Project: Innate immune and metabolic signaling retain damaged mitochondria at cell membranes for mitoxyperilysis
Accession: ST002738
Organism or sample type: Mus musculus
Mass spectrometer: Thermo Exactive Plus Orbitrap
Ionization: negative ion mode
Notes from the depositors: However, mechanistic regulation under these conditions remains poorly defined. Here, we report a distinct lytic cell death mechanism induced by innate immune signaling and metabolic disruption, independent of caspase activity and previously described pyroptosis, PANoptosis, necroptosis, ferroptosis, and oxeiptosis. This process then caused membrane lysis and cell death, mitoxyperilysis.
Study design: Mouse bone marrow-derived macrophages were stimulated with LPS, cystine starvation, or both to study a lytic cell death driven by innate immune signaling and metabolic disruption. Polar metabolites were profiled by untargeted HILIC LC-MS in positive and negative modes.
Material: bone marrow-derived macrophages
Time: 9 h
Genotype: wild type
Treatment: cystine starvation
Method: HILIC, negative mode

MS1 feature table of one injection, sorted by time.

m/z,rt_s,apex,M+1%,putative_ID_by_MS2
79.9558,973,2.3e6,-,
541.0585,973,2.0e6,8,
705.0681,973,1.3e6,-,
237.1307,973,1.2e6,-,
237.0914,975,2.2e9,9,C8H18N2O4S [M-H]-
319.0946,975,6.7e8,11,
497.1719,975,2.5e8,16,
401.0977,975,1.0e8,11,
661.1795,975,3.3e7,22,
79.9567,975,3.1e7,-,
579.1756,975,2.7e7,23,
295.0501,975,2.1e7,8,
743.1833,975,1.6e7,26,
839.2606,975,1.0e7,-,
825.1872,975,8.8e6,28,
238.0888,975,8.4e6,-,
305.0788,975,4.0e6,10,
459.0558,975,2.6e6,16,
377.0531,975,2.2e6,-,
93.9725,975,1.6e6,-,
68.3867,975,1.1e6,-,
187.1088,978,1.5e6,-,
91.6328,978,1.2e6,-,
116.9725,984,9.7e6,-,
444.9847,984,6.4e6,-,
280.9785,984,4.6e6,8,
773.0006,984,1.6e6,25,
855.0047,984,1.1e6,29,
362.9818,987,8.3e6,9,
173.0932,987,4.4e6,-,C7H13N2O3-
217.1193,987,3.3e6,-,
255.0961,987,3.2e6,-,
690.9967,987,3.2e6,21,
267.0984,987,1.8e6,-,
619.0214,987,1.2e6,-,
701.0253,987,1.1e6,20,
526.9871,989,5.4e6,16,
608.9910,989,4.1e6,18,
289.0806,989,2.9e6,-,
299.1225,989,2.6e6,-,
349.1018,989,2.0e6,-,
478.9842,989,2.0e6,-,
446.9817,989,1.9e6,-,
537.0160,989,1.9e6,-,
373.0106,991,2.4e6,-,
60.0167,994,1.9e6,-,
291.0073,994,1.8e6,-,
142.0203,996,2.2e7,2,
305.0231,998,2.3e8,-,
223.0200,998,1.1e8,6,
797.0447,1001,2.4e7,22,
455.0134,1001,2.1e6,-,
60.0167,1001,1.3e6,-,
141.0170,1003,5.0e8,-,
387.0263,1003,2.6e8,-,
469.0291,1003,1.9e8,13,
551.0315,1003,1.6e8,-,
633.0369,1003,9.9e7,17,
715.0408,1003,7.3e7,20,
879.0486,1003,1.2e7,25,
553.0361,1003,5.1e6,-,
307.0270,1003,3.3e6,-,
879.5509,1003,1.3e6,-,
838.0478,1003,1.3e6,57,
190.0156,1005,6.7e6,-,
436.0246,1005,3.6e6,9,
354.0217,1005,3.6e6,9,
108.0125,1005,2.9e6,-,
600.0310,1005,2.9e6,15,
518.0272,1005,2.8e6,14,
682.0366,1005,2.1e6,20,
764.0406,1005,1.7e6,21,
272.0185,1005,1.3e6,-,
143.0211,1010,3.9e6,-,
335.0894,1010,1.9e6,-,
383.1493,1010,1.6e6,-,
388.0296,1012,2.8e7,17,
552.0348,1012,2.4e7,-,
306.0264,1012,2.1e7,-,
471.0335,1012,5.0e6,-,
390.1018,1012,4.0e6,18,
799.0498,1012,1.4e6,-,
308.0986,1014,1.0e7,10,C11H18NO9-
203.1038,1014,3.1e6,-,
580.0591,1017,4.5e6,19,
662.0631,1017,3.7e6,18,
744.0670,1017,3.3e6,19,
285.1066,1017,2.6e6,-,
826.0708,1017,1.2e6,-,
170.0436,1019,1.4e7,4,
416.0526,1019,6.2e6,13,
334.0496,1019,5.4e6,9,
498.0554,1019,5.3e6,14,
252.0463,1019,1.9e6,-,
181.0290,1019,1.2e6,-,
241.0918,1021,1.2e6,-,
212.0653,1023,1.0e8,6,
88.0402,1023,4.1e7,2,
458.0744,1023,3.5e7,12,
376.0716,1023,3.4e7,9,
540.0769,1023,3.3e7,13,
130.0622,1023,2.8e7,4,
622.0823,1023,2.7e7,15,
294.0683,1023,1.9e7,7,
786.0901,1023,1.3e7,22,
283.1135,1023,1.0e7,-,
868.0940,1023,6.0e6,22,
611.1276,1023,4.9e6,-,
693.1315,1023,4.5e6,19,
529.1221,1023,4.4e6,-,
775.1355,1023,3.9e6,24,
447.1196,1023,3.5e6,-,
365.1168,1023,2.3e6,-,
857.1399,1023,2.1e6,-,
188.0209,1023,1.6e6,-,
267.1459,1023,1.5e6,-,
516.0326,1023,1.1e6,-,
704.0862,1026,2.2e7,19,
219.0986,1026,2.6e6,-,
112.0517,1026,1.3e6,-,
774.0790,1037,2.2e6,24,
257.0754,1037,1.9e6,-,
175.0725,1037,1.5e6,-,
369.0892,1037,1.2e6,-,
200.0541,1039,3.7e7,5,
118.0510,1039,1.5e7,3,
205.0830,1039,6.9e6,-,
446.0632,1039,5.9e6,14,
364.0603,1039,5.9e6,10,
528.0657,1039,4.5e6,19,
287.0859,1039,4.1e6,-,
282.0569,1039,3.6e6,10,
610.0711,1039,3.2e6,19,
259.0909,1039,2.8e6,7,
692.0751,1039,2.6e6,20,
838.0478,1039,1.3e6,58,
241.0806,1042,1.8e6,-,
118.9695,1042,1.8e6,-,
281.0876,1044,2.6e6,10,
382.1355,1044,2.5e6,17,
159.0775,1044,1.9e6,-,
263.0770,1044,1.9e6,-,
442.1565,1044,1.8e6,20,
303.0698,1044,1.5e6,12,
221.0666,1044,1.5e6,-,
363.0910,1044,1.2e6,14,
170.0435,1046,9.9e6,5,
88.0402,1046,4.8e6,-,
416.0526,1046,4.5e6,9,
580.0591,1046,4.0e6,17,
498.0554,1046,4.0e6,14,
334.0496,1046,3.8e6,10,
744.0667,1046,2.4e6,21,
179.0562,1046,2.3e6,7,
271.0910,1046,2.1e6,-,
189.0881,1046,1.9e6,-,
246.1094,1046,1.9e6,-,
252.0465,1046,1.5e6,13,
662.0630,1049,3.6e6,13,
156.0279,1051,1.4e7,3,
402.0370,1051,1.0e7,12,
484.0397,1051,9.0e6,12,
566.0436,1051,8.6e6,15,
320.0339,1051,8.3e6,8,
648.0474,1051,7.6e6,18,
74.0244,1051,7.4e6,1,
730.0512,1051,6.1e6,18,
238.0307,1051,2.4e6,-,
812.0552,1051,2.4e6,25,
60.0166,1056,1.9e6,-,
191.0674,1058,6.9e6,6,C6H11N2O5-
328.0584,1058,6.3e6,10,
410.0615,1058,6.3e6,11,
273.0703,1058,3.3e6,-,
760.0595,1058,1.8e6,30,
345.0104,1058,1.1e6,-,
306.0764,1060,2.2e7,8,
146.0459,1060,1.0e7,5,
432.0435,1060,5.3e6,11,
514.0460,1060,4.4e6,14,
168.0279,1060,4.0e6,-,
596.0498,1060,3.6e6,20,
350.0404,1060,3.2e6,-,
578.0435,1060,2.9e6,20,
678.0553,1060,2.7e6,25,
250.0308,1060,2.6e6,-,
496.0396,1060,1.9e6,-,
128.0353,1060,1.6e6,-,
742.0514,1060,1.5e6,23,
660.0473,1060,1.5e6,19,
842.0632,1060,1.4e6,-,
332.0339,1060,1.2e6,-,
414.0372,1060,1.1e6,-,
232.0938,1062,1.7e6,11,
316.1167,1067,6.8e6,8,C8H20NO6P [M+CH3COO]-
242.0798,1067,3.5e6,-,C7H17NO6P-
398.1198,1067,2.0e6,-,
480.1226,1067,1.9e6,-,
644.1304,1067,1.6e6,-,
562.1264,1067,1.4e6,-,
808.1382,1067,1.3e6,-,
726.1344,1067,1.2e6,-,
227.0650,1069,7.1e6,7,
145.0619,1069,6.5e6,4,
323.0286,1069,6.2e6,-,
399.1442,1069,4.0e6,16,
347.0398,1069,3.6e6,10,
558.0650,1069,2.0e6,10,
391.0711,1069,1.3e6,15,
481.1471,1069,1.3e6,-,
580.0469,1069,1.3e6,-,
473.0737,1069,1.3e6,-,
555.0779,1069,1.1e6,17,
346.0559,1072,6.0e6,-,C10H13N5O7P-
428.0589,1072,1.2e6,-,
692.9760,1072,1.2e6,21,
282.9577,1074,2.2e7,3,
96.9696,1074,2.0e7,-,
364.9610,1074,1.5e7,6,
178.9728,1074,1.3e7,2,
446.9639,1074,1.2e7,7,
528.9664,1074,7.5e6,12,
78.9588,1074,5.0e6,-,
610.9718,1074,4.3e6,16,
260.9756,1074,4.1e6,5,
714.9576,1074,3.5e6,17,
632.9537,1074,3.2e6,13,
200.9547,1074,3.1e6,-,
796.9616,1074,2.6e6,19,
132.0303,1074,2.5e6,-,
127.0013,1074,2.0e6,-,
878.9654,1074,1.8e6,21,
550.9481,1074,1.4e6,-,
424.8986,1074,1.2e6,-,
342.8956,1074,1.1e6,-,
506.9012,1074,1.1e6,-,
673.9569,1074,1.1e6,-,
229.0118,1076,3.0e6,-,
175.0725,1076,2.2e6,-,
218.0783,1076,2.0e6,-,
257.0754,1076,2.0e6,-,
186.0385,1078,2.5e7,5,
104.0354,1078,1.2e7,3,
302.5336,1078,8.9e6,-,
350.0447,1078,4.6e6,10,
514.0504,1078,4.1e6,13,
268.0413,1078,2.6e6,10,
313.5244,1078,2.4e6,23,
628.0580,1078,1.7e6,21,
231.0598,1078,1.7e6,-,
303.0351,1078,1.3e6,-,
432.0478,1081,5.2e6,13,
596.0539,1081,2.8e6,17,
678.0597,1081,2.5e6,22,
760.0639,1081,1.9e6,22,
214.0487,1085,9.9e6,-,C5H13NO6P-
296.0516,1085,2.3e6,-,
460.0577,1085,1.2e6,-,
213.0493,1088,2.0e6,-,
131.0463,1088,1.6e6,-,
613.1417,1090,2.5e6,-,
202.0834,1092,1.4e6,-,
200.9452,1099,1.8e7,-,
96.9601,1099,1.8e7,-,
282.9482,1099,1.4e7,3,
364.9515,1099,1.0e7,7,
446.9544,1099,7.8e6,8,
528.9568,1099,6.3e6,9,
610.9619,1099,4.3e6,14,
692.9654,1099,3.2e6,-,
565.0483,1099,2.6e6,-,
587.0300,1099,2.5e6,22,
669.0339,1099,2.0e6,17,
774.9701,1099,1.9e6,-,
282.0202,1099,1.9e6,-,
178.9633,1099,1.7e6,-,
233.0777,1099,1.6e6,-,
118.9420,1099,1.6e6,-,
856.9740,1099,1.4e6,-,
322.0446,1099,1.3e6,-,
691.0172,1099,1.1e6,-,
662.1030,1101,1.1e6,-,
179.0562,1104,2.6e7,4,
239.0772,1104,8.4e6,8,C8H15O8-
362.0508,1104,8.2e6,10,
78.9587,1104,2.4e6,-,
161.0456,1104,1.6e6,-,
384.0327,1104,1.4e6,12,
401.1302,1104,1.1e6,22,
232.0104,1106,2.7e6,-,
314.0135,1106,1.4e6,-,
417.9984,1108,1.3e6,-,
210.0285,1108,1.2e6,-,
500.0013,1108,1.2e6,-,
333.0592,1111,3.2e6,-,C9H18O11P-
445.0528,1120,1.9e6,-,
300.0008,1141,1.3e6,-,
310.9917,1141,1.1e6,-,
307.1146,1146,2.1e6,11,
389.1177,1146,1.6e6,19,
318.5116,1146,1.6e6,-,
60.0167,1158,2.2e6,-,
222.0149,1167,6.1e6,-,
325.9999,1167,4.5e6,5,
408.0030,1167,2.4e6,8,
304.0179,1167,2.2e6,-,
490.0057,1167,1.5e6,9,
319.5663,1170,1.4e6,-,
78.9588,1172,2.8e6,-,
140.0120,1175,8.3e6,-,
305.0685,1177,2.6e7,22,
316.0597,1177,1.1e7,20,
327.0507,1177,7.8e6,-,
333.0286,1177,5.1e6,-,
611.1465,1177,4.6e6,21,
633.1282,1177,3.6e6,19,
677.0935,1177,3.3e6,20,
655.1100,1177,2.4e6,22,
344.0195,1177,2.2e6,26,
334.0262,1177,2.0e6,24,
306.0666,1177,1.9e6,20,
260.1362,1177,1.5e6,9,
368.0522,1177,1.3e6,28,
327.5524,1177,1.2e6,-,
345.0169,1177,1.1e6,26,
274.1519,1184,1.3e6,9,C10H20N5O4-
747.2697,1189,3.0e6,31,
232.1302,1191,2.8e6,7,
314.1333,1194,1.3e6,10,
480.1833,1204,1.1e6,19,
119.0170,1204,1.1e6,2,
273.1567,1206,4.6e6,9,C11H21N4O4-
355.1599,1206,1.2e6,12,
246.1459,1213,3.5e6,9,C10H20N3O4-
260.1362,1216,5.3e6,8,
746.2858,1216,2.1e6,28,
154.0623,1216,2.0e6,4,histidine; C6H9N3O2 [M-H]-
458.2369,1216,1.4e6,17,
216.1354,1221,4.2e6,8,C9H18N3O3-
132.8680,1223,1.9e6,-,
134.8654,1223,1.9e6,-,
274.1408,1223,1.9e6,9,C11H20N3O5-
168.0432,1226,5.2e6,3,
242.0799,1226,3.6e6,6,C7H17NO6P-
605.1937,1231,1.2e6,22,C22H37O19-
217.0031,1233,2.7e6,5,
244.1414,1233,2.2e6,8,
498.6808,1236,1.1e6,40,
494.6727,1243,2.8e6,43,
232.1303,1243,2.6e6,7,
273.1567,1243,1.5e6,9,
216.1354,1251,1.0e7,10,
487.6649,1251,4.0e6,43,
452.1886,1261,1.8e6,16,C17H30N3O11-
259.1410,1261,1.6e6,8,C10H19N4O4-
614.2432,1285,1.4e6,27,
767.2501,1285,1.1e6,29,
191.0199,1288,1.3e6,5,Citric acid; C6H8O7 [M-H]-
202.1198,1298,4.8e6,8,
458.6623,1298,1.2e6,36,
641.7402,1298,1.1e6,51,
134.8655,1308,2.3e6,-,
160.8422,1308,2.0e6,-,
162.8392,1308,1.9e6,-,
503.1803,1310,4.0e6,45,
494.1562,1313,1.3e6,39,
145.0983,1348,2.9e7,7,
131.0827,1348,6.2e6,5,C5H11N2O2-
173.1044,1350,1.7e7,6,C6H14N4O2 [M-H]-
323.1461,1368,7.3e6,14,C12H23N2O8-
83.0249,1390,1.9e6,2,
68.0138,1408,1.5e6,2,
232.9754,1433,5.2e6,5,
236.9712,1433,1.2e6,-,
231.9785,1435,1.2e6,-,
203.0232,1678,1.3e6,-,
201.0256,1681,9.4e6,-,
217.0030,1863,4.4e6,-,
117.0194,2303,1.3e6,-,
75.0084,2499,8.2e6,2,
72.9928,2501,1.6e6,-,
293.1757,2511,7.0e6,19,
98.0247,2511,2.8e6,3,C4H4NO2-
85.0041,2511,1.2e6,1,
83.0249,2516,3.0e6,2,
68.0137,2516,1.7e6,2,
199.1704,2519,1.2e6,10,
227.2017,2521,1.7e6,12,
255.2329,2524,1.1e7,18,
125.8998,2528,1.8e6,-,
283.2641,2528,1.5e6,16,
134.8654,2536,4.7e6,-,
132.8679,2536,4.4e6,-,
136.8628,2536,1.6e6,-,
125.8998,2551,1.4e6,-,
160.8422,2561,1.8e6,-,
162.8392,2563,1.6e6,-,
125.8998,2573,1.2e6,-,
